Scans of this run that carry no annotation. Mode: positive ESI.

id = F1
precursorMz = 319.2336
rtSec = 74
#	peak_mz	rel_int
1	80.057	49
2	114.982	59
3	115.007	74
4	122.062	71
5	162.972	999
6	163.006	53
7	164.968	59
8	167.978	65
9	180.983	395
10	181.988	61
11	191.115	57
12	198.956	82
13	198.999	74
14	205.084	57
15	235.249	54
16	240.986	599
17	241.985	81
18	242.059	59
19	242.985	232
20	245.126	53
21	252.940	50
22	257.989	61
23	258.993	90
24	260.986	53
25	284.195	51
26	317.169	50
27	317.203	100
28	317.267	66

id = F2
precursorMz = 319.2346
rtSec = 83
#	peak_mz	rel_int
1	97.995	87
2	107.082	74
3	122.093	80
4	135.050	78
5	161.943	81
6	162.971	999
7	180.982	322
8	181.995	102
9	185.005	57
10	198.990	87
11	217.145	76
12	224.948	67
13	240.986	351
14	241.990	63
15	242.985	159
16	243.095	72
17	244.964	78
18	258.033	89
19	259.006	113
20	261.186	70
21	264.714	78
22	310.236	68
23	317.170	68
24	317.209	67
25	317.266	126

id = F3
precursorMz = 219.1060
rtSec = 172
#	peak_mz	rel_int
1	101.905	433
2	119.083	463
3	121.070	422
4	133.098	443
5	135.080	433
6	135.956	484
7	137.042	463
8	137.980	515
9	143.086	443
10	144.045	515
11	144.094	968
12	148.038	566
13	157.101	844
14	159.112	824
15	164.013	525
16	164.961	494
17	171.106	422
18	177.043	443
19	178.080	546
20	178.947	999
21	179.955	422
22	185.040	463
23	185.877	484
24	189.090	680
25	192.060	535
26	199.119	453
27	203.167	433
28	217.104	999

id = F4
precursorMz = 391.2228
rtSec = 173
#	peak_mz	rel_int
1	133.871	245
2	138.072	259
3	151.079	236
4	167.067	245
5	189.129	254
6	193.080	304
7	194.065	286
8	195.068	259
9	197.114	318
10	199.113	250
11	207.067	268
12	213.125	250
13	223.116	336
14	231.096	304
15	253.130	227
16	296.040	222
17	312.066	245
18	342.012	222
19	347.207	232
20	353.173	336
21	355.189	341
22	359.178	309
23	366.193	236
24	372.145	245
25	373.204	395
26	376.216	277
27	389.159	522
28	389.193	999

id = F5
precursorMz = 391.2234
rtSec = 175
#	peak_mz	rel_int
1	88.125	323
2	95.075	302
3	119.086	256
4	131.085	271
5	133.061	384
6	151.072	282
7	161.097	256
8	179.102	271
9	198.073	282
10	206.106	251
11	219.097	374
12	220.191	292
13	223.135	261
14	249.992	266
15	257.883	266
16	268.983	271
17	275.121	302
18	294.183	271
19	304.163	389
20	353.167	497
21	357.172	436
22	357.206	487
23	358.226	266
24	359.177	430
25	373.196	374
26	384.707	256
27	389.160	271
28	389.190	999

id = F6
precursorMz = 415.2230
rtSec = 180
#	peak_mz	rel_int
1	109.101	44
2	128.108	37
3	145.102	42
4	149.059	40
5	149.090	48
6	167.068	55
7	185.115	71
8	190.090	41
9	191.112	38
10	199.082	37
11	219.097	999
12	228.141	39
13	232.104	102
14	235.065	42
15	237.104	140
16	238.111	58
17	255.170	50
18	255.246	38
19	295.167	38
20	297.132	58
21	315.201	37
22	316.203	39
23	319.220	37
24	321.123	41
25	331.054	37
26	396.176	38
27	405.795	40
28	412.243	49

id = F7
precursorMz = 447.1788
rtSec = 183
#	peak_mz	rel_int
1	109.067	187
2	146.041	265
3	152.109	234
4	158.045	199
5	175.075	203
6	198.118	297
7	205.048	999
8	222.085	183
9	223.129	199
10	231.059	250
11	236.141	215
12	237.066	203
13	247.130	297
14	248.099	531
15	251.122	242
16	253.102	949
17	253.139	375
18	278.094	187
19	281.192	222
20	286.201	187
21	302.107	207
22	303.118	281
23	361.143	226
24	388.180	242
25	396.416	195
26	399.135	262
27	429.155	226
28	445.156	219

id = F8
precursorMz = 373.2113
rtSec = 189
#	peak_mz	rel_int
1	107.053	508
2	120.873	450
3	128.141	475
4	131.051	450
5	137.058	691
6	147.077	641
7	147.119	466
8	159.082	458
9	159.114	999
10	161.130	624
11	165.086	632
12	169.102	574
13	175.110	549
14	188.072	599
15	193.086	865
16	194.090	632
17	202.815	475
18	206.168	475
19	217.152	450
20	219.200	491
21	229.154	500
22	284.077	574
23	307.766	458
24	311.112	450
25	319.134	682
26	339.157	632
27	357.166	724
28	371.184	691

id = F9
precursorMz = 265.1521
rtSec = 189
#	peak_mz	rel_int
1	121.062	145
2	123.075	157
3	125.053	145
4	132.094	119
5	133.095	147
6	171.117	139
7	172.086	127
8	173.096	135
9	175.110	189
10	177.128	135
11	185.131	149
12	187.075	185
13	187.111	155
14	189.125	167
15	191.135	291
16	193.088	163
17	199.107	135
18	219.137	167
19	222.145	245
20	227.110	165
21	229.121	125
22	233.109	123
23	245.115	999
24	246.117	227
25	247.128	177
26	248.162	147
27	263.122	344
28	263.162	173

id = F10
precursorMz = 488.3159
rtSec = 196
#	peak_mz	rel_int
1	136.090	202
2	166.120	288
3	176.115	213
4	185.089	210
5	209.053	206
6	238.152	228
7	249.146	228
8	264.085	198
9	273.106	206
10	291.094	210
11	321.166	202
12	331.140	258
13	385.122	217
14	407.208	228
15	413.267	419
16	425.224	239
17	450.222	247
18	469.288	322
19	470.284	228
20	471.306	232
21	472.218	284
22	472.248	206
23	485.215	254
24	485.262	307
25	485.280	213
26	486.241	999
27	486.292	254
28	486.441	198

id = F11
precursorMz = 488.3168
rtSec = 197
#	peak_mz	rel_int
1	105.067	292
2	108.038	305
3	143.085	345
4	183.041	345
5	247.089	265
6	263.122	327
7	287.182	296
8	293.132	274
9	337.254	270
10	342.204	345
11	343.200	247
12	350.206	256
13	389.203	305
14	413.261	332
15	415.187	265
16	419.240	261
17	432.301	314
18	444.183	371
19	450.215	287
20	454.232	252
21	455.284	283
22	470.284	615
23	471.292	442
24	472.303	252
25	485.187	323
26	485.292	920
27	485.795	256
28	486.244	999

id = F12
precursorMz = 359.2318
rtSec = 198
#	peak_mz	rel_int
1	132.053	98
2	145.098	116
3	159.111	157
4	161.131	139
5	167.064	86
6	185.131	114
7	201.093	89
8	206.077	117
9	209.137	152
10	211.145	121
11	219.078	98
12	243.133	100
13	265.190	125
14	279.190	193
15	281.137	136
16	295.170	147
17	298.226	106
18	299.204	113
19	319.150	143
20	324.179	101
21	339.148	128
22	340.229	176
23	341.160	122
24	341.215	103
25	343.216	201
26	343.243	127
27	357.134	149
28	357.201	999

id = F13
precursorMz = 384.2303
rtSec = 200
#	peak_mz	rel_int
1	109.098	475
2	133.099	494
3	135.041	475
4	137.058	702
5	143.081	840
6	145.098	643
7	149.104	475
8	157.104	514
9	161.067	623
10	163.107	514
11	171.116	652
12	177.139	484
13	198.122	999
14	202.128	524
15	203.102	574
16	205.131	504
17	221.114	633
18	229.119	494
19	239.123	484
20	316.136	554
21	322.173	702
22	322.212	524
23	327.000	484
24	340.251	504
25	366.199	514
26	369.173	494
27	376.293	524
28	382.193	910

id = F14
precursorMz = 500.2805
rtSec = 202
#	peak_mz	rel_int
1	167.096	373
2	169.073	373
3	171.087	366
4	184.068	359
5	197.102	345
6	201.090	352
7	230.115	338
8	258.146	436
9	263.142	380
10	273.167	366
11	297.125	352
12	301.077	345
13	303.118	366
14	309.157	345
15	312.191	359
16	339.172	394
17	354.206	500
18	355.151	422
19	356.223	549
20	367.202	359
21	395.255	345
22	403.217	380
23	421.182	999
24	437.251	345
25	482.249	500
26	484.270	380
27	498.247	584
28	498.320	457

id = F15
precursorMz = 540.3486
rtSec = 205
#	peak_mz	rel_int
1	100.115	138
2	110.104	127
3	111.076	164
4	140.067	135
5	173.129	121
6	182.114	999
7	183.114	127
8	201.121	161
9	207.095	127
10	221.193	196
11	246.168	130
12	260.099	121
13	261.147	173
14	263.170	132
15	270.086	121
16	280.132	124
17	317.153	127
18	319.186	155
19	322.166	135
20	325.202	124
21	353.173	141
22	364.210	173
23	374.199	127
24	399.723	153
25	423.210	155
26	427.249	127
27	476.362	190
28	489.232	132

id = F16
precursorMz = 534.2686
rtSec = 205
#	peak_mz	rel_int
1	109.098	927
2	135.045	515
3	173.098	659
4	178.098	515
5	179.096	546
6	183.114	577
7	193.087	515
8	214.120	556
9	224.098	649
10	249.152	546
11	258.143	711
12	331.181	566
13	334.172	772
14	335.176	999
15	336.103	515
16	345.202	762
17	352.186	896
18	359.205	566
19	390.210	618
20	403.213	566
21	404.177	525
22	439.211	525
23	491.251	608
24	499.779	587
25	502.230	649
26	514.300	659
27	532.236	618
28	532.284	885

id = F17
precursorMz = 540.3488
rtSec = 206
#	peak_mz	rel_int
1	98.068	157
2	100.112	172
3	109.065	146
4	116.917	126
5	135.078	160
6	139.062	178
7	143.086	129
8	151.083	132
9	161.057	134
10	169.074	226
11	179.070	146
12	182.116	999
13	182.148	137
14	183.122	289
15	229.120	192
16	231.122	132
17	246.169	335
18	249.105	132
19	261.145	175
20	264.196	132
21	277.113	134
22	291.166	166
23	308.091	146
24	367.153	143
25	381.687	132
26	406.209	140
27	519.206	163
28	525.192	129

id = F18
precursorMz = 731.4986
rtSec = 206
#	peak_mz	rel_int
1	215.106	40
2	218.158	41
3	247.162	33
4	257.156	42
5	301.175	70
6	303.193	37
7	314.222	35
8	315.200	36
9	317.206	99
10	343.221	42
11	346.214	42
12	358.200	31
13	359.138	39
14	359.218	109
15	360.223	110
16	361.236	52
17	374.226	47
18	375.208	58
19	377.229	999
20	378.232	330
21	379.231	33
22	380.231	42
23	389.182	42
24	391.210	31
25	392.194	38
26	393.218	43
27	396.215	39
28	401.229	58

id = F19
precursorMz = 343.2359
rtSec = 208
#	peak_mz	rel_int
1	111.080	56
2	138.090	48
3	142.059	50
4	142.081	56
5	155.079	71
6	161.135	64
7	169.107	53
8	171.179	46
9	181.065	47
10	185.129	70
11	219.094	46
12	228.021	47
13	229.174	52
14	240.239	53
15	245.153	51
16	265.099	158
17	271.092	45
18	283.065	46
19	287.124	48
20	287.158	58
21	301.137	999
22	302.142	151
23	313.163	46
24	319.151	140
25	320.150	91
26	324.177	59
27	327.201	49
28	341.168	96

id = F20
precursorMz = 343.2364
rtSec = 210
#	peak_mz	rel_int
1	105.069	63
2	107.084	88
3	136.083	66
4	142.083	63
5	145.104	66
6	153.129	88
7	157.101	80
8	161.128	66
9	185.136	88
10	195.103	113
11	219.105	73
12	225.125	66
13	240.231	66
14	242.068	70
15	249.108	67
16	265.102	145
17	285.186	112
18	293.121	72
19	298.145	72
20	301.139	999
21	301.249	70
22	302.141	369
23	319.149	301
24	320.151	108
25	321.651	93
26	323.245	75
27	327.182	79
28	341.203	109

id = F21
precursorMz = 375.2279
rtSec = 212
#	peak_mz	rel_int
1	109.099	100
2	133.098	165
3	171.116	110
4	177.087	106
5	183.114	128
6	199.144	199
7	211.148	100
8	215.052	166
9	215.104	174
10	247.171	119
11	257.151	134
12	261.146	159
13	288.168	102
14	299.159	157
15	299.199	119
16	301.173	99
17	305.134	102
18	315.192	328
19	321.178	102
20	341.202	218
21	342.211	181
22	343.185	216
23	357.201	286
24	358.210	337
25	359.216	110
26	360.245	134
27	372.209	227
28	373.199	999

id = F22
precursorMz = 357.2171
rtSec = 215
#	peak_mz	rel_int
1	105.068	326
2	133.099	390
3	145.101	458
4	147.116	316
5	150.992	284
6	151.078	275
7	155.082	335
8	156.093	408
9	185.132	303
10	203.102	312
11	224.137	284
12	243.134	344
13	252.133	408
14	258.137	312
15	262.100	257
16	270.154	435
17	271.215	312
18	279.168	380
19	281.149	312
20	293.101	252
21	299.197	720
22	313.131	261
23	317.210	339
24	318.215	280
25	339.192	316
26	340.173	394
27	341.208	399
28	355.185	999

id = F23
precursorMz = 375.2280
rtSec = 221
#	peak_mz	rel_int
1	123.043	83
2	133.066	94
3	149.060	99
4	151.072	92
5	157.099	144
6	163.107	131
7	173.136	149
8	189.119	97
9	191.066	128
10	200.163	134
11	275.128	99
12	285.140	99
13	286.152	125
14	306.134	96
15	314.209	110
16	315.193	155
17	316.209	126
18	317.207	94
19	318.128	125
20	327.155	113
21	335.102	84
22	355.196	121
23	356.219	92
24	357.210	185
25	358.195	159
26	359.213	186
27	372.185	99
28	373.199	999

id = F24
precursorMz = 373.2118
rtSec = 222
#	peak_mz	rel_int
1	121.099	497
2	133.098	477
3	141.074	388
4	145.100	446
5	157.099	484
6	159.079	395
7	191.069	618
8	197.133	624
9	209.131	420
10	245.117	376
11	275.160	675
12	286.150	414
13	286.757	395
14	287.160	401
15	297.185	529
16	304.159	395
17	309.205	490
18	315.190	821
19	326.159	382
20	327.156	751
21	341.204	433
22	342.197	420
23	355.185	630
24	356.205	439
25	357.206	452
26	371.180	999
27	371.210	458
28	371.255	592

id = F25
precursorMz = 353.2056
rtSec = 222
#	peak_mz	rel_int
1	105.068	207
2	107.050	180
3	116.060	172
4	123.114	183
5	132.088	164
6	135.080	168
7	136.086	176
8	153.093	293
9	161.128	180
10	167.082	164
11	171.111	180
12	183.115	180
13	185.137	195
14	210.094	203
15	213.134	203
16	217.098	172
17	231.001	168
18	241.258	180
19	258.974	254
20	275.160	999
21	287.192	176
22	291.159	172
23	293.228	172
24	296.125	168
25	312.153	180
26	315.196	304
27	333.165	183
28	351.202	285

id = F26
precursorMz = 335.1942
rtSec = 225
#	peak_mz	rel_int
1	109.063	205
2	117.071	205
3	145.098	247
4	161.135	282
5	163.105	244
6	169.097	325
7	173.132	261
8	179.960	198
9	183.113	219
10	187.147	286
11	211.147	222
12	213.126	279
13	235.131	226
14	257.976	226
15	258.275	222
16	275.165	254
17	284.155	205
18	289.207	212
19	297.185	558
20	315.195	385
21	316.215	275
22	317.169	275
23	317.206	275
24	319.193	205
25	319.221	293
26	320.215	261
27	333.164	304
28	333.204	999

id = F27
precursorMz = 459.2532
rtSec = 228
#	peak_mz	rel_int
1	162.069	621
2	186.094	450
3	187.149	450
4	199.147	603
5	203.995	792
6	273.170	450
7	277.905	450
8	312.185	693
9	330.024	936
10	355.159	585
11	371.181	693
12	375.213	621
13	377.120	531
14	379.270	477
15	381.199	999
16	395.199	531
17	399.207	594
18	422.241	495
19	426.226	819
20	428.237	513
21	428.283	540
22	439.244	486
23	440.247	540
24	445.274	477
25	456.802	648
26	457.215	540
27	457.267	558
28	457.359	468

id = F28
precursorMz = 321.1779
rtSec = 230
#	peak_mz	rel_int
1	93.066	275
2	109.102	524
3	123.113	293
4	147.078	281
5	162.970	406
6	183.117	281
7	184.115	356
8	195.006	312
9	198.079	287
10	201.070	287
11	203.093	287
12	222.106	300
13	222.186	275
14	223.101	312
15	223.175	300
16	224.137	350
17	227.076	287
18	241.211	287
19	255.203	287
20	285.132	281
21	288.168	400
22	290.126	306
23	297.102	368
24	300.118	281
25	300.679	325
26	301.219	568
27	319.188	624
28	319.221	999

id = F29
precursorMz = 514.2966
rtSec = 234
#	peak_mz	rel_int
1	155.069	43
2	175.057	44
3	187.114	43
4	188.110	42
5	189.112	52
6	203.105	48
7	258.145	999
8	259.147	318
9	260.158	104
10	301.203	185
11	302.196	63
12	318.203	49
13	333.185	82
14	342.041	54
15	343.138	43
16	345.170	44
17	356.217	74
18	395.229	54
19	416.747	49
20	430.110	43
21	455.281	62
22	470.263	42
23	496.263	251
24	497.270	97
25	497.323	59
26	511.308	128
27	512.266	87
28	512.378	55

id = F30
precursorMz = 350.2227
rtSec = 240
#	peak_mz	rel_int
1	95.052	361
2	105.071	361
3	109.023	333
4	121.096	312
5	145.098	333
6	159.118	361
7	169.091	319
8	175.071	388
9	179.104	326
10	181.124	333
11	194.126	361
12	200.099	312
13	202.147	354
14	217.159	423
15	233.147	319
16	242.150	354
17	272.160	319
18	273.187	347
19	274.118	319
20	282.088	361
21	285.148	347
22	289.091	333
23	293.149	361
24	333.201	368
25	334.214	368
26	335.239	444
27	348.171	326
28	348.215	999

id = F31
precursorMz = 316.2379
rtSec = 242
#	peak_mz	rel_int
1	95.087	586
2	122.098	597
3	129.079	554
4	140.142	532
5	143.087	554
6	149.097	988
7	152.989	565
8	157.036	586
9	159.114	749
10	164.059	608
11	171.113	521
12	173.127	782
13	175.113	532
14	182.119	543
15	183.076	597
16	189.125	999
17	204.170	576
18	213.052	674
19	213.130	532
20	217.163	641
21	232.133	543
22	241.159	728
23	244.167	619
24	271.205	890
25	273.161	608
26	274.145	674
27	277.179	532
28	299.236	586

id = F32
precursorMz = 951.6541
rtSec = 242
#	peak_mz	rel_int
1	151.070	83
2	189.120	119
3	204.002	87
4	247.168	83
5	355.215	123
6	375.229	99
7	407.176	89
8	431.304	93
9	437.260	149
10	438.282	89
11	453.290	115
12	454.304	85
13	455.273	131
14	469.144	87
15	469.286	216
16	471.301	127
17	487.304	999
18	488.305	169
19	490.263	121
20	502.195	95
21	503.686	119
22	508.226	83
23	537.288	97
24	603.277	85
25	661.810	85
26	681.213	83
27	693.235	87
28	932.338	105

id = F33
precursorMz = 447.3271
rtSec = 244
#	peak_mz	rel_int
1	95.085	56
2	109.100	61
3	159.115	182
4	161.133	71
5	173.128	68
6	183.113	53
7	197.129	98
8	199.146	93
9	215.141	68
10	249.163	62
11	251.178	61
12	285.224	76
13	295.203	57
14	313.214	166
15	331.225	999
16	332.228	237
17	359.261	73
18	377.281	158
19	395.291	105
20	410.267	107
21	411.285	71
22	412.297	116
23	413.304	573
24	414.308	314
25	415.312	73
26	428.278	170
27	429.291	179
28	445.260	142

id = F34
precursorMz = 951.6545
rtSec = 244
#	peak_mz	rel_int
1	284.154	86
2	287.891	93
3	318.234	84
4	326.151	92
5	343.182	92
6	374.211	118
7	393.240	84
8	426.300	88
9	427.201	118
10	437.264	381
11	438.268	109
12	439.260	160
13	453.297	174
14	454.302	139
15	455.274	452
16	457.266	90
17	468.207	153
18	469.290	240
19	485.244	88
20	486.278	86
21	487.304	999
22	488.306	894
23	504.249	84
24	529.282	90
25	539.251	111
26	554.958	90
27	911.633	84
28	948.574	97

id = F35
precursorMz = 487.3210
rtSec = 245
#	peak_mz	rel_int
1	147.046	105
2	277.782	110
3	283.122	105
4	294.192	99
5	299.160	104
6	305.194	100
7	353.209	104
8	355.215	139
9	371.215	107
10	373.228	97
11	383.244	109
12	411.253	141
13	418.246	114
14	425.297	126
15	429.257	119
16	436.254	110
17	437.263	739
18	438.265	302
19	439.266	124
20	451.277	235
21	452.288	110
22	453.295	353
23	454.293	224
24	455.278	320
25	456.277	272
26	469.288	999
27	470.294	326
28	485.255	105

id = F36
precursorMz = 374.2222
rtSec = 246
#	peak_mz	rel_int
1	151.036	325
2	159.075	329
3	171.110	370
4	217.152	358
5	229.154	288
6	245.159	308
7	246.122	354
8	269.105	263
9	271.165	395
10	287.124	411
11	295.215	255
12	297.181	411
13	303.215	247
14	314.209	526
15	319.197	243
16	320.147	354
17	321.215	238
18	335.192	370
19	353.247	785
20	355.258	715
21	356.263	267
22	357.203	271
23	359.272	366
24	361.254	390
25	371.188	279
26	371.257	999
27	372.194	275
28	372.256	296

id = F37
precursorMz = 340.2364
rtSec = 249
#	peak_mz	rel_int
1	105.070	753
2	134.032	796
3	135.122	695
4	140.838	622
5	159.075	622
6	166.978	608
7	169.058	608
8	169.104	637
9	187.149	666
10	189.127	695
11	220.141	666
12	229.090	753
13	239.119	622
14	240.088	782
15	245.191	840
16	253.111	796
17	263.216	651
18	268.154	666
19	271.069	854
20	274.158	724
21	275.204	695
22	303.181	724
23	321.160	999
24	324.206	695
25	325.210	811
26	332.145	897
27	338.209	955
28	338.247	955

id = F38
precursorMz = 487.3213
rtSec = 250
#	peak_mz	rel_int
1	325.173	907
2	335.163	127
3	355.226	131
4	367.221	276
5	371.218	141
6	372.220	129
7	381.240	155
8	382.243	180
9	400.256	211
10	403.241	206
11	419.253	149
12	435.288	133
13	436.255	190
14	437.266	999
15	438.264	376
16	448.312	121
17	451.289	145
18	452.289	294
19	453.293	388
20	454.297	157
21	455.276	531
22	456.281	259
23	467.231	145
24	468.279	123
25	469.290	960
26	470.294	684
27	484.267	184
28	484.300	211

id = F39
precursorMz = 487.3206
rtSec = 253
#	peak_mz	rel_int
1	145.096	184
2	205.117	172
3	207.139	180
4	219.097	155
5	234.158	112
6	252.209	122
7	258.159	153
8	286.147	114
9	321.189	110
10	325.174	369
11	326.179	153
12	343.186	209
13	367.219	141
14	382.243	373
15	383.251	253
16	406.727	112
17	409.268	128
18	437.265	396
19	438.276	126
20	451.276	321
21	452.274	114
22	453.301	203
23	455.277	356
24	456.280	180
25	469.292	999
26	470.293	704
27	484.303	216
28	485.300	275

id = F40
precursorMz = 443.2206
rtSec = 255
#	peak_mz	rel_int
1	95.086	296
2	147.109	381
3	149.099	296
4	168.027	328
5	171.119	275
6	173.098	296
7	183.114	254
8	257.194	291
9	263.168	301
10	273.187	264
11	314.068	999
12	327.228	264
13	328.106	264
14	329.178	507
15	331.225	291
16	345.240	286
17	349.078	291
18	357.202	338
19	366.282	291
20	379.039	270
21	380.257	259
22	405.683	264
23	408.255	555
24	410.266	286
25	429.302	428
26	441.162	465
27	441.210	428
28	441.270	354

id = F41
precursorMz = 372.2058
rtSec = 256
#	peak_mz	rel_int
1	105.072	290
2	142.078	284
3	150.083	302
4	157.096	432
5	164.097	345
6	178.069	314
7	183.112	296
8	192.075	302
9	199.147	296
10	229.115	542
11	229.159	302
12	244.285	376
13	246.120	999
14	260.112	327
15	261.015	314
16	273.141	339
17	291.206	296
18	324.184	302
19	334.165	370
20	334.209	339
21	343.072	302
22	346.654	296
23	353.236	493
24	354.094	314
25	355.182	401
26	356.194	284
27	357.204	450
28	361.197	314

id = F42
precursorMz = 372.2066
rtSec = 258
#	peak_mz	rel_int
1	73.967	362
2	101.000	414
3	149.132	329
4	173.124	322
5	191.063	440
6	205.152	322
7	211.009	368
8	213.157	302
9	223.147	335
10	229.077	296
11	239.142	473
12	244.170	309
13	246.122	723
14	247.193	316
15	273.150	302
16	275.164	316
17	276.155	309
18	277.159	302
19	287.084	467
20	287.126	999
21	313.202	302
22	333.154	368
23	336.166	309
24	339.157	388
25	340.680	322
26	355.186	624
27	370.201	434
28	370.239	322

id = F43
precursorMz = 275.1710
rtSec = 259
#	peak_mz	rel_int
1	88.942	471
2	93.073	451
3	105.067	471
4	111.040	471
5	117.074	442
6	129.066	711
7	134.101	451
8	145.099	451
9	161.004	471
10	172.115	480
11	175.111	509
12	175.141	605
13	185.056	471
14	187.154	432
15	191.140	451
16	209.102	528
17	216.111	480
18	232.063	519
19	233.147	442
20	240.109	442
21	244.111	519
22	252.114	519
23	252.137	528
24	257.197	778
25	264.079	500
26	266.130	490
27	273.141	999
28	273.178	922

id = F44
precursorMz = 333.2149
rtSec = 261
#	peak_mz	rel_int
1	109.031	321
2	119.088	344
3	121.102	258
4	125.049	396
5	136.114	253
6	151.117	304
7	159.048	339
8	187.153	258
9	193.080	453
10	207.101	287
11	207.134	258
12	219.105	310
13	221.130	264
14	224.006	258
15	235.118	253
16	245.110	270
17	255.167	293
18	257.978	253
19	271.202	298
20	274.125	310
21	275.165	482
22	289.208	407
23	298.187	270
24	299.196	988
25	313.139	304
26	313.192	293
27	313.262	350
28	331.188	999

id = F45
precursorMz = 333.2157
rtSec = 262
#	peak_mz	rel_int
1	109.101	456
2	111.076	433
3	143.081	488
4	147.114	449
5	149.091	503
6	159.078	653
7	159.116	433
8	161.088	409
9	163.140	574
10	183.115	496
11	219.134	566
12	225.121	433
13	229.114	550
14	231.113	417
15	235.165	488
16	255.165	574
17	256.168	409
18	271.204	747
19	275.155	519
20	287.199	605
21	287.236	449
22	289.212	771
23	297.189	480
24	299.202	598
25	301.211	692
26	315.191	621
27	317.209	433
28	331.188	999

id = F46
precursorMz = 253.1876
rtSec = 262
#	peak_mz	rel_int
1	105.071	64
2	109.065	61
3	119.080	121
4	124.118	62
5	133.097	116
6	139.077	70
7	143.084	61
8	145.103	83
9	146.107	73
10	147.117	99
11	153.091	177
12	157.100	67
13	163.148	71
14	165.091	70
15	175.118	62
16	175.145	410
17	187.146	62
18	195.081	65
19	199.074	78
20	201.935	64
21	203.116	81
22	206.163	67
23	210.045	64
24	235.167	999
25	235.200	112
26	236.171	118
27	243.098	71
28	243.129	62

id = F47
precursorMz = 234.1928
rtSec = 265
#	peak_mz	rel_int
1	93.129	116
2	96.041	424
3	98.058	161
4	104.998	111
5	107.080	212
6	108.090	111
7	109.061	111
8	110.058	197
9	121.097	101
10	122.063	114
11	124.118	109
12	138.087	347
13	150.123	105
14	152.104	999
15	153.095	101
16	158.101	111
17	164.105	534
18	166.124	171
19	175.986	133
20	178.120	488
21	183.120	111
22	187.089	109
23	187.149	124
24	189.161	107
25	192.140	193
26	201.073	124
27	203.091	111
28	214.108	107

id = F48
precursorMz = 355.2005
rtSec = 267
#	peak_mz	rel_int
1	105.067	453
2	127.071	388
3	135.046	453
4	159.116	472
5	173.090	398
6	175.076	425
7	177.125	481
8	183.120	388
9	187.144	425
10	199.114	481
11	201.102	407
12	224.137	435
13	243.157	435
14	253.149	407
15	256.163	416
16	275.157	592
17	277.142	610
18	278.164	425
19	289.179	490
20	293.146	610
21	297.144	999
22	302.205	416
23	312.692	425
24	335.218	435
25	337.127	416
26	337.169	749
27	338.253	490
28	353.218	638

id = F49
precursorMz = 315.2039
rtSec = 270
#	peak_mz	rel_int
1	123.096	150
2	137.130	150
3	155.106	185
4	175.146	197
5	185.093	238
6	187.149	159
7	201.129	147
8	206.147	150
9	224.163	194
10	227.141	147
11	232.182	191
12	234.181	223
13	235.131	267
14	235.187	291
15	236.049	153
16	245.155	220
17	255.170	185
18	256.164	317
19	263.156	173
20	266.246	232
21	267.249	191
22	274.125	191
23	275.159	376
24	297.179	999
25	298.181	250
26	298.212	259
27	299.199	364
28	313.180	400

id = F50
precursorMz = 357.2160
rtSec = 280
#	peak_mz	rel_int
1	107.048	108
2	112.087	99
3	125.091	82
4	135.054	88
5	137.130	80
6	146.005	88
7	149.131	85
8	161.133	82
9	172.117	85
10	177.128	118
11	185.134	82
12	185.174	111
13	190.132	87
14	227.183	80
15	253.202	82
16	259.079	88
17	259.217	80
18	273.232	88
19	275.091	80
20	278.143	90
21	295.163	118
22	296.132	104
23	297.183	87
24	307.182	83
25	313.175	194
26	316.231	82
27	355.186	999
28	355.250	227

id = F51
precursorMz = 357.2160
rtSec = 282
#	peak_mz	rel_int
1	85.055	70
2	121.103	71
3	122.106	86
4	135.059	68
5	162.087	67
6	187.108	73
7	198.121	70
8	201.110	67
9	201.163	70
10	220.023	88
11	220.937	76
12	237.164	85
13	249.228	80
14	256.164	178
15	257.035	67
16	279.031	76
17	295.163	91
18	295.223	101
19	301.222	123
20	311.141	70
21	312.169	89
22	318.246	134
23	320.831	70
24	321.135	71
25	322.917	77
26	340.231	76
27	354.201	100
28	355.186	999

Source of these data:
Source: Cyanobacteria
Instrument: maXis
Preparation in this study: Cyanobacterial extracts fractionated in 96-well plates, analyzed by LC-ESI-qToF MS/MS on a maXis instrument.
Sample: method: LC-ESI-qToF MS/MS, maXis
Project: Cyanobacteria
